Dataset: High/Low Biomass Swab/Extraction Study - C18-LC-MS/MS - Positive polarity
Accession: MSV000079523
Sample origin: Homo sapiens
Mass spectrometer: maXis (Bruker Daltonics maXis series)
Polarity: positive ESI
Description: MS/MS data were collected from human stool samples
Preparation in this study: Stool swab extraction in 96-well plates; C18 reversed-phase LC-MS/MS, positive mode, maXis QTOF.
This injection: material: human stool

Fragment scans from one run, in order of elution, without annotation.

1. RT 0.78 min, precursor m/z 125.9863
81.0692 (590)
84.9611 (545)
85.0645 (534)
91.0109 (647)
102.9709 (999)
102.9911 (636)
112.9989 (704)
114.0263 (715)
115.0391 (749)
120.9781 (568)

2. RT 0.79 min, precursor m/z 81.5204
79.0167 (999)

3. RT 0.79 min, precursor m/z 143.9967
84.9582 (999)
92.0247 (438)
97.0641 (370)
97.9948 (419)
98.9576 (345)
126.9568 (413)
127.0761 (709)
134.0033 (327)
140.0047 (358)
143.9945 (709)

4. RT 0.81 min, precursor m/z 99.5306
77.9999 (795)
83.6474 (352)
90.5259 (602)
97.5268 (784)
99.5319 (999)

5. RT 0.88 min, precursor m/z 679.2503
164.0846 (50)
288.0762 (53)
337.1032 (621)
338.1151 (86)
339.1158 (81)
363.0789 (49)
365.1349 (999)
366.1392 (304)
367.1389 (85)
442.4108 (53)

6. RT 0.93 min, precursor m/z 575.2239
84.8960 (155)
219.0527 (150)
237.1069 (142)
261.1130 (396)
262.1191 (152)
337.1071 (999)
365.1369 (630)
366.1389 (184)
501.5753 (162)
519.1999 (177)

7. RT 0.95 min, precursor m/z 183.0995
97.0289 (220)
97.9659 (361)
125.0592 (311)
125.9909 (214)
141.9596 (374)
152.0412 (207)
159.9697 (336)
163.0396 (201)
165.0898 (217)
183.0984 (999)

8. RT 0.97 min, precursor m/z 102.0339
75.0074 (191)
79.0169 (756)
79.9560 (164)
82.0226 (123)
88.0233 (999)
89.8765 (39)
91.9751 (41)
97.0280 (178)
100.0325 (61)

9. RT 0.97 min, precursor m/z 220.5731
105.0339 (999)
131.9765 (548)
132.0039 (504)
132.9731 (477)
138.0917 (504)
139.0794 (521)
155.0567 (486)
191.0639 (964)
204.1006 (566)
217.0181 (495)

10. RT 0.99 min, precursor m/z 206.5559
105.0317 (957)
106.0339 (641)
113.0582 (652)
149.9573 (631)
163.0524 (694)
186.0448 (704)
187.0577 (662)
194.0370 (725)
195.0487 (999)
196.0775 (957)

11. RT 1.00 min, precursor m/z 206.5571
103.0618 (550)
105.0334 (999)
137.0306 (673)
147.9723 (479)
158.9930 (622)
173.0488 (754)
178.1016 (826)
183.9975 (540)
194.9681 (560)
201.0670 (652)

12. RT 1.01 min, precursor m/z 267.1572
149.0626 (409)
179.0900 (437)
209.1109 (479)
216.0555 (430)
225.1353 (527)
233.1526 (409)
250.0354 (465)
257.1654 (416)
264.0789 (458)
267.1570 (999)

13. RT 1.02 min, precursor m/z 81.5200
79.0191 (999)

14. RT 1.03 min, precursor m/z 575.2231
163.0826 (270)
261.1064 (521)
262.1190 (235)
337.0149 (278)
337.1043 (999)
338.1092 (466)
365.1324 (932)
366.1331 (627)
384.1865 (247)
441.0065 (259)

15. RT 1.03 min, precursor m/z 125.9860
79.0174 (372)
84.9590 (999)
91.0298 (310)
99.0802 (220)
117.0157 (293)
117.0394 (316)
125.9831 (237)

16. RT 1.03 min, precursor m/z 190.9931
87.0435 (504)
109.0646 (562)
119.0505 (462)
125.9908 (470)
154.0210 (562)
166.9801 (479)
167.9768 (999)
168.9813 (571)
173.1227 (537)
176.0695 (512)

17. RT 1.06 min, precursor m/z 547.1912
142.9251 (163)
149.0609 (160)
268.1231 (158)
285.1411 (160)
335.0216 (168)
337.1060 (999)
338.1073 (329)
365.1373 (187)
391.0564 (163)
413.0117 (182)

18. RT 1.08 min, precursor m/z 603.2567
211.0554 (178)
244.9653 (212)
261.1071 (178)
294.0666 (175)
317.1336 (175)
339.0990 (171)
365.1343 (999)
407.9166 (175)
433.0396 (171)
469.1102 (298)

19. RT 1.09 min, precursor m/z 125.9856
84.9576 (999)
99.0468 (232)
101.9929 (295)
105.0148 (219)
107.0847 (253)
112.0290 (261)
114.0413 (232)
115.0265 (282)
120.9783 (198)
125.9866 (202)

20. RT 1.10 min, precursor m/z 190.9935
116.9622 (487)
126.9592 (346)
130.0821 (290)
148.9681 (675)
149.9685 (811)
155.1026 (295)
167.9784 (999)
169.0524 (320)
187.0306 (324)
188.0680 (286)

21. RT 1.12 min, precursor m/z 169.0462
118.9617 (623)
119.9961 (663)
137.0214 (960)
141.0512 (574)
145.0078 (564)
149.9752 (831)
151.0378 (564)
158.0344 (811)
166.0183 (584)
169.0495 (999)

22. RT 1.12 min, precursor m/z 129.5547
94.0730 (724)
96.0346 (796)
97.0289 (695)
101.0610 (810)
109.0357 (999)
111.0435 (912)
111.9447 (926)
118.0462 (825)
123.0756 (767)
126.0289 (840)

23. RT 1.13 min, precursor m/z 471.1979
105.0351 (438)
160.9974 (372)
187.0169 (431)
230.0906 (379)
301.0491 (385)
321.2113 (379)
323.1061 (392)
328.9360 (509)
337.1052 (999)
348.0577 (372)

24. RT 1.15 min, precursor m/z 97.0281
96.0112 (709)
96.9936 (548)
97.0288 (559)
97.0672 (999)
97.1150 (204)

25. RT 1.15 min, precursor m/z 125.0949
79.0183 (95)
84.9594 (999)
102.9467 (324)
105.0391 (571)
107.0496 (552)
125.0947 (561)

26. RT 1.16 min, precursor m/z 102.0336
78.9688 (150)
79.0172 (666)
83.0196 (166)
84.9582 (178)
88.0228 (999)
89.0265 (150)
91.0299 (191)
97.0276 (305)
97.0454 (219)
100.0301 (183)

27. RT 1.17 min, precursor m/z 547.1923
181.0509 (143)
233.0742 (170)
317.0875 (129)
337.1039 (999)
337.1649 (140)
385.8488 (145)
406.0354 (149)
407.0536 (147)
504.6073 (140)
513.1692 (138)

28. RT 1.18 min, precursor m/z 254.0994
87.0491 (823)
93.0690 (692)
139.1450 (648)
154.0409 (779)
165.0003 (637)
169.0135 (999)
195.0987 (659)
212.9428 (768)
219.0732 (724)
235.1576 (714)

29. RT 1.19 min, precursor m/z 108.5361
87.0045 (999)
88.0238 (656)
96.9681 (156)
98.8765 (406)

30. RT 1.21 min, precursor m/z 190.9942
121.9686 (205)
125.9878 (673)
130.0863 (351)
139.9847 (311)
149.0845 (212)
166.9895 (209)
167.9771 (999)
168.9747 (209)
169.0368 (205)
174.1159 (205)

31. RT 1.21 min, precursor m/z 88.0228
87.5246 (797)
88.0238 (648)
88.0425 (999)

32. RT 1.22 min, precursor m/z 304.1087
105.0330 (999)
181.0596 (597)
184.0434 (793)
195.0737 (608)
203.0199 (597)
227.0534 (619)
228.0714 (673)
245.0711 (619)
246.0244 (608)
269.1790 (608)

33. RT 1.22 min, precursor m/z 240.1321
96.8782 (224)
97.0975 (197)
105.0354 (257)
163.0765 (999)
164.0747 (313)
177.9769 (159)
181.0786 (248)
205.0561 (159)
222.1235 (165)
230.0724 (178)

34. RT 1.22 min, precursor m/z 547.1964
155.1137 (245)
158.0843 (221)
235.0874 (253)
236.9537 (233)
280.1010 (261)
281.0834 (229)
337.1063 (999)
338.1093 (369)
365.1320 (233)
375.1645 (253)

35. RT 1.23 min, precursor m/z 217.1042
157.0737 (231)
160.9934 (458)
170.9734 (234)
171.9914 (252)
177.0129 (299)
178.9997 (490)
183.0469 (292)
191.0572 (375)
195.0532 (436)
217.1032 (999)

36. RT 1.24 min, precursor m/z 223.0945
83.0867 (351)
84.9602 (615)
111.0442 (423)
141.9595 (344)
149.0531 (331)
178.0328 (331)
180.0760 (503)
198.9416 (344)
205.1788 (443)
223.0970 (999)

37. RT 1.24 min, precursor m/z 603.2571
149.0691 (130)
210.1611 (115)
261.1107 (353)
285.9714 (119)
365.1350 (999)
413.1658 (123)
445.9521 (109)
476.9892 (109)
535.0711 (111)
586.5475 (117)

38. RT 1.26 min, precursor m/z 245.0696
97.9949 (598)
163.0346 (541)
165.0540 (635)
169.0213 (551)
170.0387 (644)
171.1189 (551)
173.0123 (999)
187.0073 (607)
211.1398 (598)
245.0709 (961)

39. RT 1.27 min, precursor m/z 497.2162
151.0403 (148)
157.0811 (263)
182.0529 (143)
183.1060 (169)
201.0390 (146)
223.9318 (215)
337.1034 (999)
365.1378 (176)
431.4647 (146)
450.2910 (153)

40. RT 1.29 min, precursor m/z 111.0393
79.0201 (552)
87.0060 (520)
88.0221 (999)
97.0289 (641)
99.0091 (357)

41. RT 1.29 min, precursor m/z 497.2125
105.0331 (252)
231.0779 (215)
241.1065 (200)
261.1095 (341)
267.1768 (191)
327.0817 (209)
337.1064 (999)
338.1050 (375)
339.0971 (184)
365.1406 (959)

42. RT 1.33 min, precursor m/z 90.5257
79.0216 (538)
88.0254 (999)
88.0471 (163)

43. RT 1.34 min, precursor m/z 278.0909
149.0230 (999)
149.0528 (611)
169.0576 (523)
191.8876 (491)
205.0887 (698)
219.0595 (531)
226.9915 (516)
250.0823 (595)
250.1043 (547)
256.9037 (674)

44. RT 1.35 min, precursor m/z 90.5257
79.0175 (430)
84.4184 (430)
85.5236 (357)
85.7407 (156)
86.6858 (50)
88.0219 (999)
88.1544 (156)
88.2216 (140)
88.5207 (391)
90.5241 (385)

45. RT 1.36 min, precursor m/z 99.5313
79.0182 (402)
88.0222 (999)
91.0242 (356)
97.0249 (321)
98.0243 (258)

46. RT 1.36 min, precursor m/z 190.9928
89.0058 (398)
98.9576 (362)
130.0862 (999)
136.8910 (301)
148.0182 (367)
149.9466 (296)
149.9720 (408)
166.8749 (347)
167.9773 (948)
172.9781 (296)

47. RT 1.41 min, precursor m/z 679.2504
337.1047 (587)
338.1064 (163)
364.6717 (64)
365.1359 (999)
365.2262 (61)
366.1420 (229)
367.1457 (76)
431.1628 (55)
627.0135 (55)
667.8846 (53)

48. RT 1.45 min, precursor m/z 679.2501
255.0402 (54)
337.1046 (480)
338.1076 (144)
339.0999 (44)
348.1060 (44)
361.0100 (46)
365.1373 (999)
366.1395 (248)
391.0882 (48)
535.1859 (51)

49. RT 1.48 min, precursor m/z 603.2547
261.1148 (315)
337.1105 (297)
365.0593 (342)
365.1353 (999)
366.1375 (463)
401.0629 (292)
401.9633 (338)
443.2268 (274)
523.1775 (301)
526.2177 (288)

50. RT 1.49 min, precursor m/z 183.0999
97.9676 (79)
99.0447 (46)
113.9625 (95)
125.0607 (79)
141.9595 (176)
151.0293 (56)
155.1087 (65)
159.9701 (122)
165.0908 (141)
183.0993 (999)

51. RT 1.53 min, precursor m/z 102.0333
79.0179 (675)
84.9627 (127)
88.0239 (999)
97.0284 (565)
97.9968 (58)
98.0323 (132)
100.0346 (141)

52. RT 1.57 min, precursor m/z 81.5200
79.0195 (999)
79.0324 (134)

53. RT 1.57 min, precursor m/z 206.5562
81.0674 (546)
105.0336 (999)
118.0461 (587)
121.1028 (659)
162.0359 (577)
165.0615 (608)
171.1058 (587)
179.0004 (793)
199.0732 (546)
204.0552 (886)

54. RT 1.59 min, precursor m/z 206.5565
105.0327 (999)
160.9912 (369)
169.0135 (290)
177.1000 (257)
181.8941 (280)
182.0179 (313)
186.0772 (261)
190.0442 (257)
195.0492 (266)
197.0139 (430)

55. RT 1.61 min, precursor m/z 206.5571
80.0644 (510)
97.9751 (525)
99.0466 (452)
105.0311 (999)
166.0463 (518)
167.0162 (489)
178.9909 (394)
179.0340 (489)
184.0999 (394)
195.0468 (576)

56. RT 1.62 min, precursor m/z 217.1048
105.0337 (739)
141.1004 (656)
160.9890 (648)
176.0669 (526)
183.1010 (694)
186.0419 (488)
195.0507 (854)
204.0522 (823)
204.0750 (519)
217.1038 (999)

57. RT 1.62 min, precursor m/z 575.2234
234.9989 (177)
244.0573 (183)
261.1042 (397)
303.0287 (194)
337.1065 (878)
365.1344 (999)
372.1895 (194)
390.0544 (189)
417.1067 (205)
434.0796 (326)

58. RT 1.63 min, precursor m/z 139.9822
97.0653 (382)
97.9889 (152)
98.9560 (215)
100.0356 (164)
109.0412 (220)
118.0433 (321)
126.0423 (147)
126.9636 (294)
127.0511 (142)
139.9823 (999)

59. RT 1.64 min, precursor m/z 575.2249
149.0632 (228)
181.0482 (218)
261.1084 (363)
337.1046 (999)
365.1298 (629)
366.1358 (401)
387.9945 (218)
400.3903 (225)
417.0623 (294)
435.0824 (384)

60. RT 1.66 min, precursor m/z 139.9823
80.9493 (552)
82.0254 (461)
91.0318 (503)
97.0645 (978)
117.0386 (482)
118.0489 (496)
127.0510 (447)
137.0317 (532)
138.0538 (496)
139.9817 (999)

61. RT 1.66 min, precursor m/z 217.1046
160.9895 (440)
165.0923 (381)
176.9366 (421)
183.1016 (480)
186.0556 (414)
195.0498 (848)
197.0148 (657)
199.9555 (401)
204.0574 (447)
217.1037 (999)

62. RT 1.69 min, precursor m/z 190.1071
105.0330 (542)
125.9874 (668)
130.0861 (999)
137.0353 (451)
139.0302 (440)
149.0262 (417)
157.0436 (417)
166.9835 (525)
167.9764 (851)
190.1049 (611)

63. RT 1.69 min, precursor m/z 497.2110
93.0690 (95)
204.0864 (92)
209.0815 (196)
214.1194 (108)
299.0687 (101)
328.0747 (100)
335.7317 (98)
337.1053 (999)
338.1109 (147)
384.9745 (114)

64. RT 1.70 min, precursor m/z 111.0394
79.0170 (478)
88.0219 (999)
92.9866 (387)
93.0345 (246)
97.0274 (317)
98.8805 (415)
98.9893 (528)
99.0111 (457)
99.0328 (204)
100.0325 (408)

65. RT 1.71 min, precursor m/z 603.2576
121.0985 (180)
237.9647 (195)
286.0719 (203)
338.1020 (233)
364.0798 (192)
365.1356 (999)
366.1468 (195)
367.0792 (189)
435.0898 (168)
455.9789 (189)

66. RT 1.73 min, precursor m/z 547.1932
161.0049 (154)
234.0795 (259)
258.1483 (189)
311.0799 (199)
337.1047 (999)
338.1096 (249)
343.1491 (158)
387.1816 (158)
422.7742 (224)
502.0736 (249)

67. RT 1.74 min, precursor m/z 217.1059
91.0527 (165)
105.0317 (326)
144.0779 (176)
161.9931 (167)
165.0871 (173)
166.0699 (200)
176.9334 (291)
186.1261 (191)
204.0580 (197)
217.1029 (999)

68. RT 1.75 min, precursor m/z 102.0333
79.0178 (780)
84.9576 (159)
88.0233 (999)
91.0281 (149)
97.0289 (94)
99.9034 (36)
99.9869 (140)
100.0326 (138)
100.1002 (32)

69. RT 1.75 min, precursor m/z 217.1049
77.0373 (356)
105.0347 (599)
132.9766 (312)
159.9698 (370)
160.9898 (590)
177.0340 (356)
183.1047 (400)
197.0122 (351)
204.0479 (346)
217.1051 (999)

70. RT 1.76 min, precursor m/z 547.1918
219.0645 (212)
233.0783 (198)
261.1021 (205)
275.0860 (201)
333.1323 (250)
337.1027 (999)
338.1003 (347)
382.9256 (243)
388.1684 (201)
545.3572 (281)

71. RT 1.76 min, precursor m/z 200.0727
91.0527 (630)
139.0349 (675)
139.0560 (495)
156.0661 (648)
159.9673 (999)
166.0978 (621)
168.0354 (630)
169.0602 (603)
185.0536 (513)
192.0753 (549)

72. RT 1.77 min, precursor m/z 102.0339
79.0168 (990)
84.9564 (206)
88.0242 (999)
89.0172 (179)
89.1016 (26)
91.0300 (153)
91.9294 (47)
97.0290 (385)
100.0332 (256)

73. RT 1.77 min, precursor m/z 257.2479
97.0662 (588)
105.0310 (979)
152.9891 (568)
165.0923 (754)
168.0715 (627)
181.0858 (617)
207.0511 (617)
219.2145 (578)
239.1521 (872)
257.2444 (999)

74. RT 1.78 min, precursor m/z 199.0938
91.0565 (712)
99.0428 (962)
137.0563 (749)
155.0145 (737)
177.0551 (712)
178.0645 (774)
182.9662 (787)
183.1356 (999)
187.0659 (911)
199.0915 (725)

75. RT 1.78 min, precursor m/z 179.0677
87.0454 (537)
105.0270 (586)
114.9603 (462)
157.0590 (520)
157.9519 (528)
158.0544 (503)
167.0431 (743)
167.0729 (537)
168.0364 (636)
179.0696 (999)

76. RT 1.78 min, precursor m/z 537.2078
219.0321 (151)
240.0549 (138)
337.1054 (999)
338.1130 (294)
338.8538 (154)
340.0663 (134)
352.3103 (156)
365.1329 (207)
366.1445 (136)
399.0668 (169)

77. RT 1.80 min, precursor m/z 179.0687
91.0537 (588)
98.9794 (617)
105.0310 (891)
123.0425 (558)
132.0032 (646)
140.0542 (666)
143.1082 (999)
144.0517 (568)
151.0427 (578)
157.0636 (862)

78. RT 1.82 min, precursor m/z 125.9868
81.0710 (418)
84.9597 (999)
97.0641 (337)
105.0228 (406)
106.0236 (381)
108.9879 (312)
109.0689 (275)
109.1146 (306)
117.0438 (450)
125.9857 (606)

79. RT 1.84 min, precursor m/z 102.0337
79.0174 (999)
82.0189 (158)
84.9619 (243)
88.0232 (803)
89.0171 (170)
89.0415 (154)
90.9995 (88)
96.0404 (170)
97.0277 (536)
100.0365 (192)

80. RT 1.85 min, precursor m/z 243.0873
83.9860 (534)
140.0541 (541)
155.0690 (999)
167.0342 (562)
173.0838 (451)
181.0538 (659)
182.0608 (500)
210.9859 (458)
213.0791 (513)
243.0869 (888)

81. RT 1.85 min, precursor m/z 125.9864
81.0763 (540)
84.9581 (783)
97.0621 (634)
102.0209 (851)
109.0294 (715)
121.0503 (945)
124.0457 (999)
125.9836 (823)

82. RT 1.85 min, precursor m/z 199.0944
95.0493 (815)
106.0379 (999)
127.1137 (592)
140.0705 (601)
175.9588 (621)
177.0999 (601)
181.0871 (863)
187.0521 (669)
189.0724 (699)
199.0965 (708)

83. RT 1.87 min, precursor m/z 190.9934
81.9397 (246)
109.0626 (246)
119.0028 (284)
130.0860 (367)
139.9900 (254)
148.9685 (242)
149.9658 (897)
167.9771 (999)
168.0353 (242)
171.1058 (254)

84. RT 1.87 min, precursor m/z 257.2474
145.0819 (436)
163.0748 (605)
181.0509 (375)
183.0816 (388)
204.0551 (520)
215.0163 (400)
219.9155 (394)
233.9304 (460)
239.1578 (454)
257.2438 (999)

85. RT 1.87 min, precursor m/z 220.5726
104.1343 (571)
105.0329 (999)
109.0668 (660)
113.9860 (526)
114.9751 (598)
147.0330 (598)
161.0856 (535)
183.0547 (830)
185.0855 (606)
201.0529 (553)

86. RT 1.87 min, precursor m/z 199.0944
107.0003 (572)
111.0419 (572)
123.0871 (677)
153.0898 (467)
180.0784 (612)
181.0482 (491)
187.1201 (475)
189.0451 (524)
196.0439 (540)
199.0940 (999)

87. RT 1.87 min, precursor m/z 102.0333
79.0172 (863)
79.0731 (29)
80.0218 (138)
83.0829 (105)
88.0229 (999)
91.9351 (50)
97.0281 (430)
98.0302 (128)
100.0330 (117)

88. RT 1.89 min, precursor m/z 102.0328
79.0194 (439)
84.0116 (121)
84.9637 (121)
87.9902 (126)
88.0226 (999)
88.0779 (28)
88.1022 (36)
90.9616 (77)
97.0282 (315)
100.0301 (181)

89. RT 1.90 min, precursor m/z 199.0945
95.0512 (275)
105.0362 (397)
107.0496 (336)
129.0374 (275)
131.9719 (275)
150.0497 (331)
158.0093 (294)
170.0800 (318)
179.0899 (313)
199.0931 (999)

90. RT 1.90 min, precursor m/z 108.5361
82.0153 (370)
84.0207 (712)
85.0554 (999)
88.0201 (753)
97.9948 (739)
101.9546 (452)
106.0194 (506)

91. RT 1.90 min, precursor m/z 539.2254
223.0904 (152)
248.0367 (144)
286.3443 (142)
307.1230 (187)
337.1047 (999)
338.1096 (303)
339.1152 (142)
365.1292 (204)
416.1206 (126)
499.4885 (128)

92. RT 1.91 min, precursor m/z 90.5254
78.6158 (127)
79.0177 (459)
79.5192 (217)
79.5919 (42)
81.2375 (111)
82.5347 (178)
88.0033 (185)
88.0227 (999)

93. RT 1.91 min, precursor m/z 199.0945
97.9948 (318)
105.0350 (430)
136.0177 (331)
141.0913 (278)
155.0182 (282)
159.9722 (269)
160.0477 (309)
163.1147 (309)
183.1002 (300)
199.0940 (999)

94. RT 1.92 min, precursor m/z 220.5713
105.0332 (999)
144.0611 (588)
161.0175 (646)
161.9801 (607)
169.0936 (705)
195.0486 (617)
197.0101 (754)
204.0693 (588)
209.0569 (588)
215.0192 (676)

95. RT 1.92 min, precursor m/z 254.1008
155.1409 (464)
167.0393 (450)
172.0961 (682)
195.0973 (422)
198.2101 (563)
220.2163 (500)
220.8836 (450)
233.0311 (485)
239.1457 (732)
254.1015 (999)

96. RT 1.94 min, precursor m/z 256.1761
74.9109 (219)
99.9808 (200)
163.0748 (237)
163.1030 (240)
169.0135 (194)
187.0793 (225)
205.0731 (219)
225.1174 (207)
239.1480 (999)
240.8008 (200)

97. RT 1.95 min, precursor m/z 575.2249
138.0566 (171)
147.0595 (199)
150.0643 (174)
174.9896 (171)
262.1116 (231)
327.1461 (196)
337.1042 (999)
365.1342 (585)
423.0153 (180)
443.1638 (193)

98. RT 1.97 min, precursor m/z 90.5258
77.9948 (537)
79.0201 (519)
88.0224 (999)

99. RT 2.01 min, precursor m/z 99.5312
77.9982 (557)
79.0164 (999)
97.0288 (412)

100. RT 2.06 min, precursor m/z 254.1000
105.0350 (573)
151.0438 (384)
172.0964 (768)
182.0795 (415)
193.0489 (384)
194.0806 (347)
196.0689 (347)
225.0128 (558)
242.0905 (347)
254.0981 (999)

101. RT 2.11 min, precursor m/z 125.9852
84.0407 (395)
84.9582 (999)
84.9729 (572)
85.0755 (458)
97.0994 (677)
97.9928 (572)
99.0823 (656)
104.9148 (343)
125.9859 (583)

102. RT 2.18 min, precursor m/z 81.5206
75.0091 (460)
79.0159 (999)
79.0261 (679)

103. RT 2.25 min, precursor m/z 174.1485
97.9927 (355)
107.0434 (339)
114.0873 (355)
122.0102 (355)
150.0325 (349)
153.0626 (349)
155.1110 (339)
156.1380 (617)
159.0457 (360)
174.1510 (999)

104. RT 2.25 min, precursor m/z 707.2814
185.9848 (106)
316.0626 (116)
352.0391 (114)
365.1365 (999)
366.1401 (698)
371.0816 (101)
400.1431 (103)
468.1066 (105)
546.1318 (142)
565.1538 (108)

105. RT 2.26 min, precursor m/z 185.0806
85.0315 (336)
121.0240 (322)
143.9953 (421)
151.0373 (530)
153.0544 (952)
154.0667 (511)
164.0464 (360)
167.0752 (346)
170.0640 (379)
185.0838 (999)

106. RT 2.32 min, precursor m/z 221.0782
91.0545 (577)
105.0337 (999)
173.8054 (508)
189.0478 (594)
191.0321 (560)
206.0393 (517)
208.0620 (551)
209.0610 (982)
216.0641 (534)
221.0816 (956)

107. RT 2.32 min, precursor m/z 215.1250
97.0641 (375)
123.0843 (370)
153.0946 (396)
155.1061 (314)
156.0783 (431)
161.0982 (345)
181.0939 (614)
199.0590 (578)
204.0578 (309)
215.1244 (999)

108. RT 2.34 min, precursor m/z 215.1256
95.0899 (265)
125.1086 (265)
183.0385 (206)
184.1187 (206)
191.0046 (231)
193.0986 (215)
196.1106 (262)
198.1540 (222)
204.0875 (215)
215.1276 (999)

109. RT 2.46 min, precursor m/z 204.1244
105.0189 (698)
105.0346 (687)
123.0833 (709)
143.1084 (817)
143.9948 (892)
151.0746 (999)
187.0947 (913)
194.0861 (859)
198.2552 (698)
204.1252 (935)

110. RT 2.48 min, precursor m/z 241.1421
93.0729 (181)
105.0354 (191)
125.0947 (179)
141.0937 (184)
168.0612 (169)
177.9796 (184)
213.0967 (242)
225.1555 (171)
227.0637 (284)
241.1416 (999)

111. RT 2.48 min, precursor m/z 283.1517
171.0045 (321)
231.1262 (342)
246.1212 (337)
262.0718 (326)
264.0854 (358)
265.1451 (505)
270.0834 (363)
272.1196 (331)
281.1383 (400)
283.1530 (999)

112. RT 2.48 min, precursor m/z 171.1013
97.0642 (330)
125.0621 (320)
134.0264 (315)
150.0712 (310)
153.0874 (999)
154.0607 (349)
156.0303 (296)
166.0036 (320)
169.0472 (306)
171.1040 (766)

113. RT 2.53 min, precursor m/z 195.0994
110.9769 (433)
123.0467 (433)
137.0258 (538)
141.0486 (461)
146.0388 (433)
147.0400 (419)
153.0519 (999)
158.0091 (440)
183.0545 (475)
184.0538 (440)

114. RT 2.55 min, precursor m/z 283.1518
163.0727 (74)
188.0813 (74)
204.0181 (84)
208.0619 (75)
209.1147 (107)
225.0665 (81)
249.0804 (104)
265.1430 (121)
281.1465 (74)
283.1522 (999)

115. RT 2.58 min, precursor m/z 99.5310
82.0117 (263)
87.0045 (999)
88.0033 (263)
97.0073 (258)
97.0288 (210)

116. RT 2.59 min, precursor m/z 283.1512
125.0642 (90)
163.0827 (87)
181.0550 (130)
181.0812 (82)
211.1160 (82)
251.0876 (156)
265.1400 (197)
277.0877 (91)
281.1349 (100)
283.1522 (999)

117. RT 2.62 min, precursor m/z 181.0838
123.0314 (402)
130.0467 (326)
139.9783 (342)
149.0602 (348)
165.0852 (451)
166.0541 (380)
167.0496 (353)
168.8765 (369)
171.0505 (358)
181.0853 (999)

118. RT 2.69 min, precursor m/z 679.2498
213.1113 (90)
333.1287 (87)
337.1065 (704)
338.1077 (136)
355.2047 (81)
365.1361 (999)
366.1419 (301)
385.1542 (96)
467.1273 (97)
679.2484 (82)
